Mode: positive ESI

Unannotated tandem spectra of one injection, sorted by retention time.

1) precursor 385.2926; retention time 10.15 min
m/z,intensité %
128.959,4
197.083,5
199.885,5
216.952,4
253.883,4
272.060,3
317.016,3
326.205,4
357.133,4
365.227,3
383.008,3
383.278,19
383.395,4
385.291,100

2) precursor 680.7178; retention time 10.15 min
m/z,intensité %
99.082,28
115.967,31
137.016,28
190.912,29
255.069,31
273.186,28
287.056,28
323.108,24
335.177,26
339.144,24
341.093,27
343.036,47
353.165,24
399.094,27
437.264,26
443.168,27
447.295,27
463.236,34
494.007,40
495.249,35
552.327,27
553.923,31
618.753,41
640.420,26
670.464,27
676.964,29
677.461,100
677.515,24
678.508,31
680.721,56

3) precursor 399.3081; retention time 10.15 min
m/z,intensité %
115.963,8
119.952,3
131.976,3
173.072,4
177.050,5
181.083,3
182.024,4
195.104,5
217.005,4
251.094,4
265.136,3
267.932,5
303.081,4
328.999,3
342.275,3
342.948,3
352.676,6
367.424,3
373.180,5
377.998,3
379.015,5
383.445,4
388.651,3
389.702,5
391.012,6
399.306,100

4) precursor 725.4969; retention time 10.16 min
m/z,intensité %
186.123,6
187.138,10
247.825,7
260.962,6
270.279,6
279.179,6
286.863,8
302.209,9
400.263,6
473.338,6
503.313,6
561.369,7
563.060,6
637.187,7
658.927,6
659.296,9
663.458,7
664.456,14
685.435,94
685.516,8
686.444,56
687.435,12
706.531,7
713.424,9
715.281,8
722.480,8
723.111,7
723.178,14
723.497,14
723.734,7
723.832,20
725.499,100

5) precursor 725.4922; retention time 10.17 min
m/z,intensité %
122.030,4
157.102,5
193.768,5
217.107,5
247.096,4
249.193,5
302.205,5
331.236,4
386.203,5
418.832,5
439.197,7
454.293,4
648.753,5
649.769,5
663.470,7
664.460,5
681.216,5
685.436,44
686.433,8
703.627,4
706.811,5
710.226,4
714.914,5
721.504,7
722.048,5
723.498,5
723.748,6
723.826,13
725.494,100

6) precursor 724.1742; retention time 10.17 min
m/z,intensité %
176.134,12
249.068,12
286.981,13
306.203,15
410.760,12
505.328,15
551.331,18
563.376,13
664.455,15
685.438,100
686.449,39
701.065,14
709.995,16
720.021,12
720.500,14
720.735,12
720.993,13
721.160,12
721.366,12
721.453,13
721.487,23
721.930,15
722.198,16
722.475,13
722.524,17

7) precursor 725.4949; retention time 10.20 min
m/z,intensité %
108.084,3
191.135,4
201.129,3
209.037,4
215.146,5
255.965,3
265.101,3
353.193,4
401.252,3
420.289,3
447.295,5
476.162,3
552.841,4
553.943,3
639.914,4
663.439,4
664.457,3
677.227,3
680.709,3
684.466,3
685.432,30
686.436,14
686.483,5
687.455,4
706.106,5
707.506,3
709.048,4
718.861,3
721.986,5
723.498,6
723.992,6
725.492,100

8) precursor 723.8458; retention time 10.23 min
m/z,intensité %
137.108,12
208.137,11
214.133,14
237.816,14
247.830,14
263.193,13
390.253,12
393.004,11
435.264,11
497.333,11
545.363,12
547.357,12
666.872,12
680.709,12
685.439,100
686.442,29
695.662,16
704.461,10
707.619,13
720.169,15
720.400,14
720.523,22
720.980,20
721.184,15
721.240,27
721.481,31
722.059,13
722.156,11
723.851,18

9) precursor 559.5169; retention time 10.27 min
m/z,intensité %
169.002,3
171.039,2
183.059,4
187.004,3
209.070,4
217.105,3
222.074,2
233.074,2
241.039,3
251.102,3
253.093,2
267.133,3
270.980,2
277.146,2
280.826,3
351.113,3
352.801,3
355.981,2
359.185,2
378.397,4
380.213,3
383.263,2
415.308,3
488.985,4
493.032,2
515.079,2
516.055,3
517.467,3
519.345,3
520.877,2
533.044,2
556.916,3
557.276,5
557.415,4
557.876,3
559.519,100

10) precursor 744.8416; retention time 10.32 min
m/z,intensité %
115.080,11
218.993,13
235.163,17
264.187,13
269.003,11
273.192,12
286.853,13
311.196,13
317.148,12
323.083,12
364.237,13
386.762,14
415.941,17
473.979,13
503.309,28
508.889,12
559.523,13
568.362,11
641.924,11
642.428,13
646.748,17
662.478,12
669.952,11
703.430,12
724.725,11
725.837,25
726.196,12
730.178,16
741.535,12
741.766,13
742.243,11
742.635,11
742.888,11
742.989,19
743.249,16
744.839,100

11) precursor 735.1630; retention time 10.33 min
m/z,intensité %
81.031,19
157.102,14
158.137,17
170.018,15
185.123,21
186.123,17
203.053,17
236.926,13
334.885,14
337.317,17
379.237,17
441.212,13
452.293,13
459.336,23
539.312,25
605.390,14
648.198,17
675.601,17
689.463,14
698.503,13
719.500,17
726.480,15
729.548,14
731.942,17
732.011,13
732.520,38
733.149,14
733.537,13
735.171,100

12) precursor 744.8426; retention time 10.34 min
m/z,intensité %
117.090,8
175.130,13
176.142,7
279.117,7
307.703,12
313.199,7
322.226,10
331.230,7
396.252,7
431.967,10
438.288,8
480.002,8
525.356,10
528.357,8
662.126,7
681.784,7
690.832,8
723.998,10
725.818,11
725.870,7
740.408,7
741.478,10
741.530,15
741.868,9
742.521,9
742.862,11
743.247,18
744.840,100

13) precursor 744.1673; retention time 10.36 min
m/z,intensité %
108.088,10
172.109,10
228.138,11
237.842,10
253.104,10
264.178,12
301.699,11
302.214,20
307.697,12
328.320,10
390.768,11
435.289,11
437.285,10
467.311,15
485.688,17
529.930,10
554.402,11
555.897,10
691.795,13
723.902,12
724.253,12
725.501,16
725.828,25
741.843,22
742.016,10
742.249,14
742.526,23
744.172,100

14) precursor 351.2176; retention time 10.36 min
m/z,intensité %
158.962,4
237.109,4
315.172,4
349.183,100
351.215,28

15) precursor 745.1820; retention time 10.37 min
m/z,intensité %
99.082,13
215.142,14
270.073,24
286.858,16
302.722,13
371.236,13
399.036,12
408.744,15
409.268,21
505.326,14
510.356,13
513.017,21
526.862,12
543.395,13
555.868,14
583.891,12
598.954,15
673.702,15
694.899,14
695.213,12
697.252,13
720.537,14
739.806,13
741.448,18
742.245,12
742.532,17
742.741,21
742.844,24
742.993,16
743.183,14
743.441,13
743.523,45
745.177,100

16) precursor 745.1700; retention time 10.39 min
m/z,intensité %
117.089,8
215.143,11
247.164,6
264.180,5
293.200,7
389.252,7
438.298,6
542.169,5
583.372,7
619.404,6
643.948,6
652.913,6
685.428,6
700.465,8
704.436,7
719.510,7
726.503,9
729.500,6
737.681,5
741.535,6
742.527,8
742.851,10
743.179,8
743.421,6
743.516,23
745.179,100

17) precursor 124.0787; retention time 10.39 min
m/z,intensité %
83.060,100
107.059,42

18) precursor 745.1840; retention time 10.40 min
m/z,intensité %
173.117,7
363.240,6
372.213,6
380.256,7
388.265,10
473.235,6
493.415,8
494.827,6
503.324,7
525.363,11
583.379,7
612.071,6
629.608,7
679.457,6
680.980,7
701.270,8
725.830,10
735.250,6
741.756,6
741.982,6
742.855,13
743.231,10
743.431,6
743.497,8
745.177,100

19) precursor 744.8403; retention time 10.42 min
m/z,intensité %
87.041,11
153.045,8
173.110,7
186.125,7
201.100,9
206.133,12
215.082,8
244.171,16
247.820,10
249.020,7
305.883,7
349.217,7
409.262,10
525.362,7
644.451,8
649.105,8
650.609,8
725.507,12
741.480,16
741.875,8
742.005,8
742.505,8
742.858,11
743.177,12
744.844,100

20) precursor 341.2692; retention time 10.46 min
m/z,intensité %
101.066,6
133.974,5
147.002,9
163.078,4
190.975,7
204.012,5
215.039,7
227.156,4
233.059,4
253.030,5
317.052,5
324.962,5
339.172,5
339.263,4
341.265,100

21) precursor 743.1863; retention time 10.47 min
m/z,intensité %
90.985,61
159.141,62
247.827,57
291.858,68
306.199,68
351.731,57
429.783,75
496.326,86
505.330,54
514.357,64
555.382,61
560.349,66
624.475,73
646.522,52
647.438,59
706.090,52
720.980,52
725.509,55
739.499,84
739.617,66
739.828,100
740.166,87
740.495,68
741.023,61
743.186,66

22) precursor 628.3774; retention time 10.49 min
m/z,intensité %
101.098,5
103.012,5
104.990,7
132.994,6
136.037,11
158.961,6
183.071,4
202.993,9
209.081,5
217.105,10
227.095,7
242.020,7
259.979,5
305.169,5
323.023,6
334.208,5
389.095,5
399.059,5
404.141,7
405.121,6
422.952,5
425.191,4
439.047,5
441.010,5
463.241,5
475.240,5
479.259,6
516.251,17
517.246,4
525.350,4
583.122,6
604.035,5
625.293,6
625.323,7
625.464,5
628.375,100

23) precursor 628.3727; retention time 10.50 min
m/z,intensité %
81.031,5
97.064,7
113.066,6
115.075,5
136.040,5
137.060,9
158.964,5
205.083,5
217.045,4
218.107,4
226.947,7
235.127,4
237.113,4
257.114,5
273.042,7
309.125,4
319.004,5
325.067,5
325.165,6
352.220,5
404.097,4
404.123,7
405.160,5
468.936,5
489.033,5
489.344,6
496.207,6
516.251,9
517.242,6
539.245,6
585.050,5
602.986,8
624.954,6
625.314,4
626.758,6
628.374,100

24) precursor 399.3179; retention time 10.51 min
m/z,intensité %
115.965,60
117.071,38
129.988,31
137.958,22
148.964,23
177.986,28
206.970,19
217.041,20
217.094,19
230.152,37
247.941,35
261.963,23
265.104,22
267.939,31
270.026,26
333.080,19
355.954,22
369.006,31
397.147,24
397.290,100
